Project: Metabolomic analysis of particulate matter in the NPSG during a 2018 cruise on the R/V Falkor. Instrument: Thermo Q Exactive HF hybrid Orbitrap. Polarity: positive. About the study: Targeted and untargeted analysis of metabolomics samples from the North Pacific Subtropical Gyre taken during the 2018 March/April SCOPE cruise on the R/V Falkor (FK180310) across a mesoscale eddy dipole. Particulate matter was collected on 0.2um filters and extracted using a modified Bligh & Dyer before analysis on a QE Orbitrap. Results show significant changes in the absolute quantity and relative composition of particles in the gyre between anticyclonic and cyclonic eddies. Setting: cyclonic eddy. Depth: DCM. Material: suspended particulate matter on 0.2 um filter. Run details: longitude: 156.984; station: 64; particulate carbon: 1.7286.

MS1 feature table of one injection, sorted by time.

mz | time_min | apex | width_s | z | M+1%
234.077 | 0.34 | 1.3e5 | 223 | - | -
161.999 | 0.36 | 8.6e4 | 72 | - | -
97.040 | 0.36 | 7.2e4 | 89 | - | -
116.071 | 0.37 | 5.5e4 | 8 | - | -
103.087 | 0.39 | 5.4e4 | 19 | - | -
289.165 | 0.39 | 5.1e4 | 8 | - | -
242.223 | 0.40 | 5.8e4 | 19 | - | -
123.007 | 0.42 | 6.4e4 | 81 | - | -
271.190 | 0.42 | 5.6e4 | 10 | - | -
110.072 | 0.44 | 2.1e5 | 88 | - | -
313.163 | 0.44 | 1.6e5 | 122 | - | -
231.060 | 0.44 | 4.6e4 | 8 | - | -
207.124 | 0.45 | 5.3e4 | 6 | - | -
299.185 | 0.45 | 5.2e4 | 12 | - | -
191.029 | 0.48 | 8.7e4 | 51 | - | -
278.212 | 0.48 | 6.2e4 | 10 | - | -
207.102 | 0.48 | 4.7e4 | 9 | - | -
313.126 | 0.50 | 9.1e4 | 127 | - | -
203.956 | 0.50 | 7.7e4 | 76 | - | -
102.067 | 0.50 | 5.2e4 | 9 | - | -
388.233 | 0.50 | 4.8e4 | 6 | - | -
335.978 | 0.51 | 1.2e5 | 48 | - | -
128.071 | 0.51 | 6.1e4 | 17 | - | -
392.265 | 0.53 | 6.0e4 | 8 | - | -
84.056 | 0.53 | 5.2e4 | 8 | - | -
128.107 | 0.53 | 4.7e4 | 15 | - | -
231.123 | 0.57 | 5.4e4 | 10 | - | -
432.259 | 0.57 | 4.6e4 | 4 | - | -
275.149 | 0.59 | 4.9e4 | 18 | - | -
139.086 | 0.60 | 6.9e4 | 85 | - | -
319.195 | 0.60 | 5.8e4 | 20 | - | -
415.195 | 0.60 | 5.1e4 | 6 | - | -
284.149 | 0.60 | 5.1e4 | 6 | - | -
71.050 | 0.63 | 5.5e4 | 19 | - | -
290.269 | 0.63 | 5.4e4 | 16 | - | -
84.081 | 0.65 | 6.4e4 | 99 | - | -
235.133 | 0.65 | 5.2e4 | 9 | - | -
265.143 | 0.66 | 4.7e4 | 26 | - | -
367.094 | 0.71 | 1.8e5 | 89 | - | -
243.207 | 0.71 | 4.7e4 | 19 | - | -
432.259 | 0.73 | 5.2e4 | 7 | - | -
227.090 | 0.73 | 4.8e4 | 12 | - | -
363.221 | 0.74 | 5.8e4 | 17 | - | -
278.211 | 0.74 | 5.7e4 | 60 | - | -
207.102 | 0.74 | 5.7e4 | 21 | - | -
315.142 | 0.76 | 5.8e4 | 34 | - | -
228.131 | 0.76 | 5.7e4 | 12 | - | -
318.155 | 0.76 | 5.7e4 | 13 | - | -
388.233 | 0.76 | 5.3e4 | 18 | - | -
424.255 | 0.76 | 4.8e4 | 6 | - | -
283.283 | 0.76 | 4.2e4 | 7 | - | -
137.984 | 0.78 | 1.0e5 | 150 | - | -
247.167 | 0.78 | 7.5e4 | 100 | - | -
186.160 | 0.78 | 5.4e4 | 8 | - | -
183.161 | 0.78 | 5.1e4 | 11 | - | -
359.168 | 0.78 | 4.9e4 | 12 | - | -
415.194 | 0.78 | 4.9e4 | 4 | - | -
402.248 | 0.79 | 6.3e4 | 47 | - | -
264.180 | 0.79 | 5.8e4 | 44 | - | -
140.143 | 0.79 | 5.1e4 | 10 | - | -
422.275 | 0.79 | 5.1e4 | 13 | - | -
281.174 | 0.81 | 5.9e4 | 18 | - | -
141.055 | 0.81 | 4.8e4 | 6 | - | -
214.107 | 0.82 | 5.4e4 | 22 | - | -
117.103 | 0.84 | 6.0e4 | 52 | - | -
119.090 | 0.84 | 5.6e4 | 44 | - | -
82.053 | 0.84 | 5.2e4 | 15 | - | -
381.231 | 0.84 | 4.2e4 | 6 | - | -
235.133 | 0.85 | 4.7e4 | 13 | - | -
385.221 | 0.90 | 7.0e4 | 84 | - | -
284.149 | 0.90 | 5.1e4 | 10 | - | -
383.168 | 0.90 | 5.0e4 | 11 | - | -
256.155 | 0.91 | 6.3e4 | 46 | - | -
113.071 | 0.91 | 5.9e4 | 58 | - | -
218.102 | 0.91 | 4.5e4 | 6 | - | -
290.269 | 0.93 | 5.1e4 | 38 | - | -
127.112 | 0.93 | 5.0e4 | 10 | - | -
334.022 | 0.93 | 4.6e4 | 16 | - | -
198.113 | 0.95 | 5.3e4 | 10 | - | -
294.155 | 0.95 | 5.1e4 | 10 | - | -
227.090 | 0.96 | 4.7e4 | 6 | - | -
184.097 | 0.98 | 4.7e4 | 9 | - | -
105.045 | 1.01 | 6.1e4 | 94 | - | -
318.155 | 1.01 | 5.8e4 | 6 | - | -
111.067 | 1.01 | 5.8e4 | 53 | - | -
392.264 | 1.01 | 5.6e4 | 26 | - | -
396.223 | 1.01 | 5.1e4 | 10 | - | -
128.107 | 1.01 | 4.5e4 | 6 | - | -
112.087 | 1.04 | 5.8e4 | 42 | - | -
443.226 | 1.04 | 5.8e4 | 27 | - | -
371.168 | 1.04 | 5.1e4 | 7 | - | -
142.123 | 1.04 | 5.1e4 | 21 | - | -
288.217 | 1.04 | 4.8e4 | 18 | - | -
125.090 | 1.04 | 4.5e4 | 8 | - | -
425.215 | 1.06 | 5.5e4 | 17 | - | -
251.985 | 1.06 | 4.8e4 | 8 | - | -
359.168 | 1.06 | 4.7e4 | 16 | - | -
341.104 | 1.09 | 6.3e4 | 45 | - | -
388.233 | 1.09 | 5.5e4 | 27 | - | -
143.107 | 1.09 | 5.1e4 | 8 | - | -
203.184 | 1.10 | 5.0e4 | 8 | - | -
96.089 | 1.10 | 4.8e4 | 14 | - | -
237.911 | 1.12 | 6.5e4 | 84 | - | -
187.945 | 1.12 | 4.6e4 | 17 | - | -
149.060 | 1.13 | 4.8e4 | 8 | - | -
137.107 | 1.16 | 6.6e4 | 40 | - | -
163.033 | 1.18 | 1.3e5 | 183 | - | -
149.082 | 1.18 | 5.8e4 | 34 | - | -
243.207 | 1.18 | 5.6e4 | 32 | - | -
381.231 | 1.19 | 6.1e4 | 22 | - | -
184.105 | 1.19 | 5.6e4 | 28 | - | -
363.221 | 1.21 | 4.6e4 | 14 | - | -
318.155 | 1.22 | 5.6e4 | 7 | - | -
140.143 | 1.26 | 5.5e4 | 31 | - | -
228.131 | 1.26 | 5.1e4 | 22 | - | -
119.069 | 1.26 | 5.1e4 | 29 | - | -
182.118 | 1.26 | 4.8e4 | 10 | - | -
82.053 | 1.26 | 4.6e4 | 6 | - | -
284.149 | 1.27 | 6.0e4 | 15 | - | -
218.102 | 1.27 | 5.1e4 | 19 | - | -
227.201 | 1.27 | 4.5e4 | 6 | - | -
310.186 | 1.29 | 5.7e4 | 31 | - | -
198.113 | 1.29 | 5.3e4 | 29 | - | -
128.107 | 1.29 | 5.3e4 | 20 | - | -
107.050 | 1.29 | 4.9e4 | 10 | - | -
383.168 | 1.29 | 4.8e4 | 9 | - | -
94.547 | 1.30 | 7.0e4 | 18 | - | -
227.090 | 1.30 | 6.0e4 | 30 | - | -
71.050 | 1.30 | 5.4e4 | 14 | - | -
141.055 | 1.30 | 4.9e4 | 18 | - | -
87.056 | 1.35 | 5.8e4 | 21 | - | -
147.080 | 1.35 | 5.0e4 | 10 | - | -
96.089 | 1.36 | 5.7e4 | 5 | - | -
83.086 | 1.36 | 5.1e4 | 10 | - | -
396.223 | 1.36 | 4.9e4 | 10 | - | -
422.275 | 1.38 | 6.2e4 | 28 | - | -
143.107 | 1.38 | 5.8e4 | 34 | - | -
85.077 | 1.39 | 5.2e4 | 9 | - | -
284.149 | 1.39 | 4.9e4 | 6 | - | -
411.989 | 1.39 | 4.6e4 | 6 | - | -
214.107 | 1.42 | 5.2e4 | 15 | - | -
321.211 | 1.42 | 5.1e4 | 8 | - | -
285.030 | 1.44 | 7.4e4 | 82 | - | -
392.264 | 1.44 | 6.1e4 | 18 | - | -
345.190 | 1.44 | 5.6e4 | 30 | - | -
317.159 | 1.44 | 4.8e4 | 9 | - | -
126.092 | 1.46 | 6.9e4 | 23 | - | -
288.217 | 1.46 | 5.4e4 | 9 | - | -
149.082 | 1.46 | 5.2e4 | 24 | - | -
188.942 | 1.46 | 4.9e4 | 6 | - | -
124.004 | 1.50 | 7.4e4 | 83 | - | -
60.064 | 1.50 | 5.7e4 | 7 | - | -
84.045 | 1.50 | 4.3e4 | 7 | - | -
297.050 | 1.53 | 6.9e4 | 55 | - | -
251.985 | 1.53 | 5.2e4 | 21 | - | -
119.090 | 1.56 | 5.4e4 | 8 | - | -
415.211 | 1.58 | 1.7e5 | 7 | - | -
432.238 | 1.58 | 1.7e5 | 9 | 1 | 37
422.275 | 1.58 | 6.3e4 | 30 | - | -
388.233 | 1.58 | 6.0e4 | 7 | - | -
359.168 | 1.58 | 5.6e4 | 11 | - | -
318.155 | 1.58 | 5.6e4 | 16 | - | -
96.089 | 1.58 | 5.4e4 | 10 | - | -
411.990 | 1.58 | 5.2e4 | 6 | - | -
283.190 | 1.58 | 5.1e4 | 11 | - | -
396.223 | 1.58 | 4.7e4 | 7 | - | -
278.196 | 1.58 | 4.4e4 | 10 | - | -
265.180 | 1.59 | 5.6e4 | 7 | - | -
323.184 | 1.59 | 5.3e4 | 8 | - | -
94.547 | 1.59 | 5.0e4 | 15 | - | -
140.079 | 1.59 | 4.6e4 | 6 | - | -
259.148 | 1.61 | 7.6e4 | 5 | - | -
243.159 | 1.61 | 6.4e4 | 83 | - | -
292.212 | 1.61 | 5.6e4 | 23 | - | -
116.119 | 1.61 | 4.9e4 | 6 | - | -
255.159 | 1.62 | 2.1e5 | 97 | - | -
320.170 | 1.62 | 1.7e5 | 45 | - | -
231.116 | 1.62 | 1.4e5 | 8 | - | -
158.027 | 1.62 | 1.1e5 | 8 | - | -
239.164 | 1.62 | 1.0e5 | 75 | - | -
318.112 | 1.62 | 8.9e4 | 6 | - | -
250.178 | 1.62 | 8.2e4 | 16 | - | -
141.001 | 1.62 | 7.8e4 | 6 | - | -
249.185 | 1.62 | 5.5e4 | 13 | - | -
391.284 | 1.62 | 5.2e4 | 10 | - | -
280.176 | 1.64 | 3.0e5 | 7 | - | -
192.138 | 1.64 | 2.1e5 | 7 | - | -
263.149 | 1.64 | 1.5e5 | 6 | - | -
272.186 | 1.64 | 1.2e5 | 42 | - | -
122.547 | 1.64 | 7.9e4 | 96 | - | -
273.170 | 1.64 | 7.4e4 | 87 | - | -
235.133 | 1.64 | 7.4e4 | 28 | - | -
267.196 | 1.64 | 7.1e4 | 7 | - | -
117.103 | 1.64 | 6.3e4 | 9 | - | -
259.118 | 1.64 | 6.0e4 | 60 | - | -
211.109 | 1.65 | 1.7e5 | 7 | - | -
140.011 | 1.65 | 1.2e5 | 6 | - | -
236.149 | 1.67 | 2.3e5 | 7 | - | -
219.123 | 1.67 | 1.9e5 | 6 | - | -
211.096 | 1.67 | 8.6e4 | 18 | - | -
214.107 | 1.67 | 5.1e4 | 8 | - | -
163.133 | 1.70 | 1.2e5 | 5 | - | -
220.133 | 1.70 | 9.4e4 | 9 | - | -
149.060 | 1.70 | 7.3e4 | 30 | - | -
103.087 | 1.70 | 5.7e4 | 7 | - | -
83.086 | 1.70 | 4.9e4 | 13 | - | -
318.155 | 1.72 | 7.2e4 | 8 | - | -
427.231 | 1.72 | 6.6e4 | 23 | - | -
113.071 | 1.72 | 5.6e4 | 23 | - | -
200.165 | 1.72 | 5.3e4 | 7 | - | -
119.090 | 1.72 | 5.2e4 | 11 | - | -
138.066 | 1.72 | 4.8e4 | 9 | - | -
82.053 | 1.72 | 4.7e4 | 11 | - | -
381.231 | 1.73 | 5.6e4 | 16 | - | -
476.307 | 1.75 | 2.4e5 | 7 | - | -
223.133 | 1.75 | 1.5e5 | 426 | - | -
73.065 | 1.75 | 1.0e5 | 351 | - | -
520.333 | 1.75 | 8.6e4 | 5 | - | -
183.138 | 1.75 | 7.9e4 | 114 | - | -
147.092 | 1.75 | 6.3e4 | 6 | - | -
290.269 | 1.75 | 6.2e4 | 7 | - | -
60.064 | 1.75 | 6.1e4 | 13 | - | -
462.271 | 1.75 | 5.4e4 | 9 | - | -
87.056 | 1.75 | 5.4e4 | 11 | - | -
172.133 | 1.76 | 2.6e5 | 28 | - | -
280.139 | 1.76 | 5.6e4 | 4 | - | -
194.085 | 1.78 | 5.4e4 | 40 | - | -
345.190 | 1.79 | 5.8e4 | 9 | - | -
374.254 | 1.79 | 5.1e4 | 18 | - | -
99.092 | 1.81 | 2.0e5 | 6 | - | -
266.173 | 1.81 | 1.8e5 | 6 | - | -
194.154 | 1.81 | 1.5e5 | 9 | - | -
193.144 | 1.81 | 9.6e4 | 6 | - | -
295.190 | 1.81 | 7.3e4 | 104 | - | -
281.174 | 1.81 | 6.8e4 | 40 | - | -
358.880 | 1.81 | 6.6e4 | 7 | - | -
205.122 | 1.81 | 6.4e4 | 18 | - | -
371.227 | 1.81 | 6.1e4 | 4 | - | -
288.217 | 1.81 | 4.9e4 | 10 | - | -
169.122 | 1.82 | 1.4e5 | 60 | - | -
190.032 | 1.82 | 1.2e5 | 7 | - | -
327.201 | 1.84 | 1.8e5 | 7 | - | -
135.102 | 1.84 | 1.7e5 | 8 | - | -
271.190 | 1.86 | 6.4e4 | 96 | - | -
94.547 | 1.87 | 5.7e4 | 7 | - | -
232.154 | 1.89 | 1.5e5 | 398 | - | -
191.107 | 1.89 | 8.4e4 | 322 | - | -
289.165 | 1.89 | 6.8e4 | 86 | - | -
278.196 | 1.89 | 6.7e4 | 9 | - | -
140.079 | 1.89 | 6.2e4 | 7 | - | -
197.117 | 1.90 | 2.6e5 | 462 | - | -
264.181 | 1.90 | 7.4e4 | 45 | - | -
295.115 | 1.90 | 6.2e4 | 41 | - | -
161.132 | 1.90 | 6.0e4 | 46 | - | -
172.105 | 1.90 | 5.3e4 | 5 | - | -
212.164 | 1.92 | 2.0e5 | 8 | - | -
230.175 | 1.92 | 1.4e5 | 11 | - | -
149.133 | 1.92 | 9.5e4 | 96 | - | -
118.123 | 1.92 | 8.6e4 | 7 | - | -
220.133 | 1.92 | 6.1e4 | 5 | - | -
173.081 | 1.92 | 5.5e4 | 7 | - | -
331.175 | 1.92 | 5.3e4 | 15 | - | -
157.086 | 1.93 | 1.7e5 | 115 | - | -
144.102 | 1.93 | 5.0e4 | 9 | - | -
147.931 | 1.95 | 1.3e5 | 5 | - | -
279.890 | 1.95 | 1.0e5 | 6 | - | -
277.890 | 1.95 | 6.6e4 | 4 | - | -
149.082 | 1.95 | 6.0e4 | 11 | - | -
302.196 | 1.96 | 1.8e5 | 100 | - | -
149.931 | 1.96 | 1.0e5 | 5 | - | -
173.117 | 1.96 | 6.3e4 | 52 | - | -
167.118 | 1.98 | 6.9e4 | 110 | - | -
96.089 | 1.99 | 6.2e4 | 26 | - | -
388.233 | 1.99 | 5.6e4 | 9 | - | -
95.061 | 2.01 | 1.7e5 | 497 | - | -
218.139 | 2.01 | 1.7e5 | 34 | - | -
117.103 | 2.01 | 1.2e5 | 15 | - | -
169.050 | 2.01 | 8.4e4 | 22 | - | -
152.128 | 2.01 | 8.2e4 | 4 | - | -
265.143 | 2.01 | 7.7e4 | 30 | - | -
256.155 | 2.01 | 7.4e4 | 69 | - | -
392.264 | 2.01 | 5.6e4 | 11 | - | -
217.107 | 2.03 | 2.0e5 | 16 | - | -
226.144 | 2.03 | 1.6e5 | 15 | - | -
133.086 | 2.03 | 1.1e5 | 21 | - | -
223.094 | 2.03 | 1.1e5 | 41 | - | -
261.133 | 2.03 | 9.1e4 | 59 | - | -
207.102 | 2.03 | 9.0e4 | 65 | - | -
143.107 | 2.03 | 8.8e4 | 18 | - | -
158.118 | 2.03 | 8.4e4 | 31 | - | -
127.112 | 2.03 | 6.6e4 | 46 | - | -
205.122 | 2.03 | 5.9e4 | 7 | - | -
107.050 | 2.03 | 5.8e4 | 68 | - | -
71.050 | 2.03 | 5.6e4 | 6 | - | -
198.149 | 2.04 | 2.5e5 | 5 | - | -
216.159 | 2.04 | 1.3e5 | 7 | - | -
225.123 | 2.04 | 1.0e5 | 16 | - | -
258.170 | 2.04 | 7.6e4 | 286 | - | -
315.142 | 2.04 | 7.6e4 | 65 | - | -
210.160 | 2.06 | 2.4e5 | 5 | - | -
119.086 | 2.06 | 2.3e5 | 306 | - | -
105.070 | 2.06 | 2.1e5 | 448 | - | -
181.086 | 2.06 | 1.9e5 | 290 | - | -
242.139 | 2.06 | 1.6e5 | 32 | - | -
187.144 | 2.06 | 1.5e5 | 5 | - | -
156.102 | 2.06 | 1.4e5 | 462 | - | -
286.128 | 2.06 | 9.3e4 | 5 | - | -
177.091 | 2.06 | 9.2e4 | 102 | - | -
227.090 | 2.06 | 8.9e4 | 28 | - | -
83.050 | 2.06 | 8.8e4 | 247 | - | -
142.123 | 2.06 | 8.0e4 | 35 | - | -
185.081 | 2.07 | 3.0e5 | 8 | - | -
127.076 | 2.07 | 2.8e5 | 297 | - | -
264.144 | 2.07 | 2.3e5 | 7 | - | -
199.097 | 2.07 | 2.2e5 | 71 | - | -
99.081 | 2.07 | 2.1e5 | 482 | - | -
201.112 | 2.07 | 2.0e5 | 80 | - | -
151.087 | 2.07 | 1.9e5 | 470 | - | -
111.044 | 2.07 | 1.9e5 | 460 | - | -
209.117 | 2.07 | 1.9e5 | 453 | - | -
187.097 | 2.07 | 1.7e5 | 22 | - | -
227.175 | 2.07 | 1.7e5 | 6 | - | -
167.071 | 2.07 | 1.7e5 | 317 | - | -
152.107 | 2.07 | 1.5e5 | 449 | - | -
358.207 | 2.07 | 1.5e5 | 4 | - | -
210.113 | 2.07 | 1.5e5 | 121 | - | -
241.106 | 2.07 | 1.4e5 | 59 | - | -
226.108 | 2.07 | 1.4e5 | 8 | - | -
121.065 | 2.07 | 1.4e5 | 39 | - | -
232.118 | 2.07 | 1.2e5 | 17 | - | -
272.149 | 2.07 | 1.0e5 | 51 | - | -
211.096 | 2.07 | 1.0e5 | 171 | - | -
106.066 | 2.07 | 1.0e5 | 144 | - | -
147.080 | 2.07 | 9.7e4 | 50 | - | -
183.113 | 2.07 | 9.3e4 | 469 | - | -
244.118 | 2.07 | 8.7e4 | 30 | - | -
216.123 | 2.07 | 8.6e4 | 202 | - | -
173.081 | 2.07 | 8.2e4 | 5 | - | -
140.107 | 2.07 | 7.9e4 | 113 | - | -
141.054 | 2.07 | 7.5e4 | 18 | - | -
318.155 | 2.07 | 7.4e4 | 47 | - | -
259.118 | 2.07 | 7.4e4 | 57 | - | -
294.155 | 2.07 | 7.0e4 | 79 | - | -
269.100 | 2.07 | 7.0e4 | 8 | - | -
103.087 | 2.07 | 6.8e4 | 40 | - | -
434.275 | 2.07 | 6.8e4 | 36 | - | -
128.107 | 2.07 | 6.7e4 | 23 | - | -
208.097 | 2.07 | 6.6e4 | 15 | - | -
220.118 | 2.07 | 6.6e4 | 17 | - | -
193.086 | 2.07 | 6.5e4 | 8 | - | -
397.184 | 2.07 | 6.4e4 | 12 | - | -
288.144 | 2.07 | 6.1e4 | 17 | - | -
319.195 | 2.07 | 6.0e4 | 61 | - | -
259.154 | 2.07 | 6.0e4 | 16 | - | -
197.081 | 2.07 | 5.9e4 | 5 | - | -
381.189 | 2.07 | 5.8e4 | 5 | - | -
165.091 | 2.09 | 3.0e5 | 463 | - | -
155.070 | 2.09 | 2.4e5 | 403 | - | -
169.134 | 2.09 | 1.8e5 | 130 | - | -
154.086 | 2.09 | 1.8e5 | 472 | - | -
228.123 | 2.09 | 1.6e5 | 94 | - | -
178.086 | 2.09 | 1.5e5 | 5 | - | -
225.207 | 2.09 | 1.3e5 | 150 | - | -
247.167 | 2.09 | 1.3e5 | 7 | - | -
151.075 | 2.09 | 1.2e5 | 447 | - | -
196.097 | 2.09 | 1.1e5 | 467 | - | -
214.107 | 2.09 | 8.4e4 | 31 | - | -
218.102 | 2.09 | 7.4e4 | 19 | - | -
84.081 | 2.09 | 6.4e4 | 105 | - | -
339.179 | 2.09 | 6.2e4 | 19 | - | -
112.062 | 2.09 | 6.2e4 | 9 | - | -
140.079 | 2.09 | 5.5e4 | 4 | - | -
212.128 | 2.10 | 3.2e5 | 15 | - | -
131.118 | 2.10 | 2.1e5 | 481 | - | -
202.107 | 2.10 | 1.1e5 | 24 | - | -
172.116 | 2.10 | 9.5e4 | 77 | - | -
240.123 | 2.10 | 8.8e4 | 301 | - | -
147.092 | 2.10 | 8.7e4 | 32 | - | -
194.085 | 2.10 | 7.6e4 | 70 | - | -
169.069 | 2.10 | 6.9e4 | 56 | - | -
142.086 | 2.10 | 6.5e4 | 29 | - | -
396.223 | 2.10 | 5.4e4 | 6 | - | -
110.060 | 2.12 | 1.5e5 | 424 | - | -
358.222 | 2.12 | 7.3e4 | 51 | - | -
112.051 | 2.12 | 6.5e4 | 53 | - | -
243.159 | 2.12 | 6.1e4 | 7 | - | -
126.092 | 2.13 | 6.9e4 | 75 | - | -
88.040 | 2.13 | 6.3e4 | 28 | - | -
89.060 | 2.15 | 2.0e5 | 21 | - | -
171.065 | 2.15 | 1.7e5 | 19 | - | -
315.301 | 2.15 | 6.2e4 | 16 | - | -
140.071 | 2.15 | 6.2e4 | 28 | - | -
123.007 | 2.15 | 6.1e4 | 30 | - | -
182.082 | 2.15 | 5.9e4 | 9 | - | -
184.097 | 2.16 | 8.0e4 | 71 | - | -
202.922 | 2.16 | 6.2e4 | 8 | - | -
111.067 | 2.16 | 5.9e4 | 22 | - | -
75.056 | 2.19 | 2.2e5 | 492 | - | -
149.082 | 2.19 | 5.7e4 | 13 | - | -
143.107 | 2.21 | 6.3e4 | 7 | - | -
